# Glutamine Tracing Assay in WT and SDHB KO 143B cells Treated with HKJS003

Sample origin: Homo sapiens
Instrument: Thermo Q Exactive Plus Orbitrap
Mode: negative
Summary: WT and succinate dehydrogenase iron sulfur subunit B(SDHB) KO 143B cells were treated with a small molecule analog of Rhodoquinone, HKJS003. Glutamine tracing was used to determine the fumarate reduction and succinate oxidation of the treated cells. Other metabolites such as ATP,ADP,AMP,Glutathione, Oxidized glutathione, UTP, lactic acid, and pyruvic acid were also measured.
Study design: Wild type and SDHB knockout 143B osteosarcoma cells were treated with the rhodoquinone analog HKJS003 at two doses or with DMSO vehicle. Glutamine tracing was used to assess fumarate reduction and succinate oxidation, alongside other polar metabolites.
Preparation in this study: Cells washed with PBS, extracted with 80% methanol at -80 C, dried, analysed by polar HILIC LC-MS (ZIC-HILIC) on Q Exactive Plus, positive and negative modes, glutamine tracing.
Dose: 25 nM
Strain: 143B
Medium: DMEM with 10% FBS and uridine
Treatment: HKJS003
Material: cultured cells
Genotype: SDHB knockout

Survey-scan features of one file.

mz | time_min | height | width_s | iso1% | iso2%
153.076 | 8.24 | 2.5e5 | 16 | - | -
464.179 | 8.24 | 2.4e5 | 17 | 14 | -
165.019 | 8.24 | 2.3e5 | 14 | - | -
169.097 | 8.24 | 1.8e5 | 8 | - | -
222.074 | 8.24 | 1.6e5 | 10 | 9 | -
364.092 | 8.24 | 1.6e5 | 12 | - | -
305.065 | 8.24 | 1.5e5 | 8 | - | -
447.126 | 8.24 | 1.4e5 | 8 | 9 | -
327.124 | 8.24 | 9.4e4 | 3 | - | -
363.062 | 8.24 | 8.9e4 | 16 | - | -
251.092 | 8.24 | 7.1e4 | 4 | - | -
286.978 | 8.24 | 6.8e4 | 17 | - | -
698.079 | 8.24 | 6.7e4 | 11 | - | -
270.066 | 8.24 | 6.5e4 | 4 | - | -
471.070 | 8.24 | 6.0e4 | 10 | - | -
253.121 | 8.24 | 5.9e4 | 4 | - | -
489.187 | 8.24 | 5.8e4 | 4 | - | -
432.130 | 8.24 | 4.9e4 | 10 | - | -
365.058 | 8.24 | 4.9e4 | 8 | - | -
263.105 | 8.25 | 6.6e4 | 6 | - | -
277.088 | 8.27 | 3.3e5 | 11 | - | -
74.023 | 8.27 | 3.0e5 | 6 | - | -
146.058 | 8.27 | 2.6e5 | 17 | - | -
131.090 | 8.27 | 2.2e5 | 154 | - | -
77.027 | 8.27 | 2.0e5 | 7 | - | -
190.028 | 8.27 | 9.5e4 | 7 | - | -
362.071 | 8.27 | 9.1e4 | 8 | - | -
301.065 | 8.27 | 6.7e4 | 4 | - | -
347.060 | 8.27 | 5.9e4 | 13 | - | -
268.109 | 8.27 | 5.8e4 | 7 | - | -
307.033 | 8.27 | 5.4e4 | 4 | - | -
516.147 | 8.27 | 8.1e4 | 11 | - | -
815.183 | 8.29 | 4.1e5 | 11 | - | -
133.064 | 8.29 | 3.3e5 | 14 | - | -
150.078 | 8.29 | 2.7e5 | 16 | - | -
103.047 | 8.29 | 2.1e5 | 14 | - | -
114.035 | 8.29 | 1.7e5 | 7 | - | -
257.078 | 8.29 | 1.2e5 | 11 | - | -
195.032 | 8.29 | 1.2e5 | 10 | - | -
363.161 | 8.29 | 1.2e5 | 14 | - | -
543.045 | 8.29 | 1.1e5 | 11 | 49 | -
147.055 | 8.29 | 1.0e5 | 13 | - | -
236.096 | 8.29 | 8.7e4 | 13 | - | -
437.118 | 8.29 | 7.6e4 | 13 | - | -
480.203 | 8.29 | 7.5e4 | 18 | - | -
408.012 | 8.29 | 6.9e4 | 8 | - | -
486.088 | 8.29 | 6.9e4 | 11 | 38 | 35
662.603 | 8.29 | 6.9e4 | 8 | - | -
313.175 | 8.29 | 6.8e4 | 13 | - | -
306.069 | 8.29 | 6.4e4 | 3 | - | -
227.992 | 8.29 | 6.2e4 | 4 | - | -
499.052 | 8.30 | 5.3e4 | 10 | - | -
105.063 | 8.32 | 2.4e5 | 10 | - | -
105.050 | 8.32 | 1.6e5 | 11 | - | -
97.110 | 8.32 | 1.6e5 | 8 | - | -
361.073 | 8.32 | 1.5e5 | 11 | - | -
170.996 | 8.32 | 1.4e5 | 8 | - | -
143.034 | 8.32 | 1.4e5 | 7 | - | -
837.164 | 8.32 | 1.3e5 | 7 | - | -
73.568 | 8.32 | 1.3e5 | 7 | - | -
326.131 | 8.32 | 1.2e5 | 19 | - | -
90.031 | 8.32 | 1.1e5 | 13 | - | -
304.149 | 8.32 | 1.1e5 | 4 | - | -
320.124 | 8.32 | 1.1e5 | 18 | - | -
275.089 | 8.32 | 9.9e4 | 11 | 15 | -
441.147 | 8.32 | 8.5e4 | 4 | - | -
297.973 | 8.32 | 8.4e4 | 7 | - | -
363.069 | 8.32 | 7.6e4 | 6 | - | -
379.087 | 8.32 | 5.3e4 | 4 | - | -
514.153 | 8.32 | 1.8e5 | 10 | 39 | -
665.096 | 8.32 | 1.0e5 | 12 | 45 | 12
152.057 | 8.34 | 3.6e5 | 6 | - | -
152.134 | 8.34 | 3.5e5 | 7 | - | -
196.062 | 8.34 | 1.5e5 | 16 | - | -
343.109 | 8.34 | 1.3e5 | 17 | - | -
123.991 | 8.34 | 1.3e5 | 10 | - | -
76.051 | 8.34 | 9.2e4 | 10 | - | -
665.069 | 8.34 | 9.2e4 | 8 | - | -
391.103 | 8.34 | 6.7e4 | 7 | - | -
306.110 | 8.34 | 6.5e4 | 7 | - | -
341.196 | 8.34 | 6.2e4 | 21 | - | -
277.095 | 8.34 | 5.6e4 | 4 | 20 | -
254.105 | 8.34 | 5.4e4 | 4 | - | -
242.151 | 8.34 | 5.1e4 | 4 | - | -
280.106 | 8.34 | 9.6e4 | 7 | - | -
376.102 | 8.34 | 5.4e4 | 13 | - | -
195.079 | 8.36 | 3.4e5 | 6 | - | -
152.046 | 8.36 | 2.9e5 | 14 | - | -
93.008 | 8.36 | 2.6e5 | 18 | - | -
158.046 | 8.36 | 1.7e5 | 4 | - | -
180.066 | 8.36 | 1.6e5 | 31 | - | -
108.038 | 8.36 | 1.6e5 | 18 | - | -
173.055 | 8.36 | 1.6e5 | 10 | - | -
94.029 | 8.36 | 1.5e5 | 18 | - | -
212.094 | 8.36 | 1.5e5 | 8 | - | -
200.057 | 8.36 | 1.3e5 | 10 | - | -
507.151 | 8.36 | 1.3e5 | 15 | - | -
126.055 | 8.36 | 1.2e5 | 18 | - | -
162.078 | 8.36 | 1.1e5 | 14 | - | -
187.072 | 8.36 | 8.3e4 | 11 | - | -
108.044 | 8.36 | 8.1e4 | 18 | - | -
281.102 | 8.36 | 8.0e4 | 7 | - | -
115.029 | 8.36 | 7.9e4 | 7 | - | -
266.089 | 8.36 | 7.8e4 | 11 | - | -
244.120 | 8.36 | 6.6e4 | 4 | - | -
253.121 | 8.36 | 6.1e4 | 4 | - | -
249.090 | 8.36 | 5.7e4 | 4 | - | -
252.089 | 8.36 | 5.6e4 | 4 | - | -
540.087 | 8.36 | 5.0e4 | 4 | - | -
309.110 | 8.37 | 1.1e5 | 16 | - | -
232.059 | 8.39 | 3.8e5 | 12 | 15 | 20
235.075 | 8.39 | 3.5e5 | 12 | 25 | 7
177.077 | 8.39 | 3.5e5 | 16 | - | -
137.053 | 8.39 | 2.8e5 | 11 | - | -
216.089 | 8.39 | 2.3e5 | 17 | - | -
214.073 | 8.39 | 2.0e5 | 16 | - | -
152.053 | 8.39 | 2.0e5 | 6 | - | -
201.078 | 8.39 | 1.7e5 | 16 | - | -
117.074 | 8.39 | 1.4e5 | 67 | - | -
318.088 | 8.39 | 1.3e5 | 9 | - | -
134.055 | 8.39 | 1.2e5 | 10 | - | -
164.082 | 8.39 | 1.2e5 | 16 | - | -
313.072 | 8.39 | 1.1e5 | 6 | - | -
117.055 | 8.39 | 1.1e5 | 8 | - | -
122.024 | 8.39 | 1.1e5 | 17 | - | -
211.073 | 8.39 | 9.4e4 | 6 | - | -
213.078 | 8.39 | 8.9e4 | 7 | - | -
304.106 | 8.39 | 8.0e4 | 4 | - | -
273.000 | 8.39 | 6.8e4 | 17 | - | -
283.075 | 8.39 | 6.5e4 | 10 | - | -
452.137 | 8.39 | 5.6e4 | 16 | - | -
284.136 | 8.39 | 5.5e4 | 4 | - | -
662.147 | 8.39 | 5.4e4 | 8 | - | -
236.073 | 8.39 | 2.1e5 | 10 | 7 | 25
474.132 | 8.39 | 7.9e4 | 10 | - | -
136.055 | 8.41 | 3.4e5 | 7 | - | -
494.190 | 8.41 | 3.2e5 | 10 | 14 | -
113.034 | 8.41 | 1.9e5 | 23 | - | -
103.086 | 8.41 | 1.5e5 | 8 | - | -
147.069 | 8.41 | 1.4e5 | 8 | - | -
319.085 | 8.41 | 1.0e5 | 9 | - | -
147.076 | 8.41 | 9.9e4 | 9 | - | -
315.044 | 8.41 | 9.3e4 | 16 | - | -
161.056 | 8.41 | 8.4e4 | 8 | - | -
303.103 | 8.41 | 7.7e4 | 14 | - | -
104.083 | 8.41 | 7.3e4 | 8 | - | -
310.107 | 8.41 | 6.8e4 | 10 | - | -
234.072 | 8.41 | 9.5e4 | 13 | - | -
171.042 | 8.43 | 3.0e5 | 13 | - | -
132.048 | 8.43 | 1.1e5 | 18 | - | -
368.135 | 8.43 | 1.1e5 | 6 | - | -
127.014 | 8.43 | 9.7e4 | 13 | - | -
342.113 | 8.43 | 8.0e4 | 10 | - | -
340.070 | 8.43 | 7.1e4 | 7 | - | -
228.990 | 8.43 | 5.7e4 | 9 | - | -
256.130 | 8.43 | 5.6e4 | 9 | - | -
335.053 | 8.43 | 5.6e4 | 7 | - | -
404.105 | 8.43 | 5.1e4 | 11 | - | -
284.062 | 8.43 | 4.9e4 | 7 | - | -
475.055 | 8.43 | 4.9e4 | 6 | - | -
273.111 | 8.43 | 4.9e4 | 6 | - | -
502.198 | 8.44 | 9.1e4 | 10 | - | -
369.132 | 8.44 | 5.9e4 | 7 | - | -
152.067 | 8.46 | 4.1e5 | 6 | - | -
437.105 | 8.46 | 2.8e5 | 7 | 23 | -
363.119 | 8.46 | 9.2e4 | 6 | - | -
185.046 | 8.46 | 9.0e4 | 6 | - | -
103.998 | 8.46 | 8.9e4 | 14 | - | -
100.076 | 8.46 | 8.6e4 | 10 | - | -
227.992 | 8.46 | 8.2e4 | 6 | - | -
458.091 | 8.46 | 6.3e4 | 7 | - | -
94.992 | 8.46 | 6.3e4 | 7 | - | -
226.109 | 8.46 | 5.9e4 | 4 | - | -
287.982 | 8.46 | 5.7e4 | 4 | - | -
536.187 | 8.46 | 5.5e4 | 9 | - | -
258.100 | 8.46 | 5.0e4 | 6 | - | -
435.099 | 8.46 | 5.0e4 | 7 | - | -
231.088 | 8.46 | 4.9e4 | 4 | - | -
432.089 | 8.46 | 1.1e5 | 11 | - | -
453.074 | 8.46 | 6.2e4 | 7 | - | -
535.190 | 8.46 | 5.5e4 | 9 | - | -
433.087 | 8.46 | 5.3e4 | 9 | - | -
265.086 | 8.48 | 2.5e5 | 13 | - | -
175.024 | 8.48 | 1.2e5 | 11 | - | -
163.051 | 8.48 | 9.3e4 | 7 | - | -
105.050 | 8.48 | 9.0e4 | 9 | - | -
191.093 | 8.48 | 7.4e4 | 9 | - | -
434.102 | 8.48 | 6.7e4 | 10 | - | -
94.003 | 8.50 | 2.6e5 | 6 | - | -
266.083 | 8.50 | 2.4e5 | 11 | - | -
76.003 | 8.50 | 2.3e5 | 7 | - | -
138.066 | 8.50 | 2.1e5 | 14 | - | -
134.071 | 8.50 | 2.0e5 | 16 | - | -
111.055 | 8.50 | 1.9e5 | 18 | - | -
135.030 | 8.50 | 1.8e5 | 10 | - | -
150.030 | 8.50 | 1.8e5 | 14 | - | -
123.019 | 8.50 | 1.7e5 | 18 | - | -
117.020 | 8.50 | 1.7e5 | 9 | - | -
115.014 | 8.50 | 1.6e5 | 9 | - | -
120.019 | 8.50 | 1.6e5 | 14 | - | -
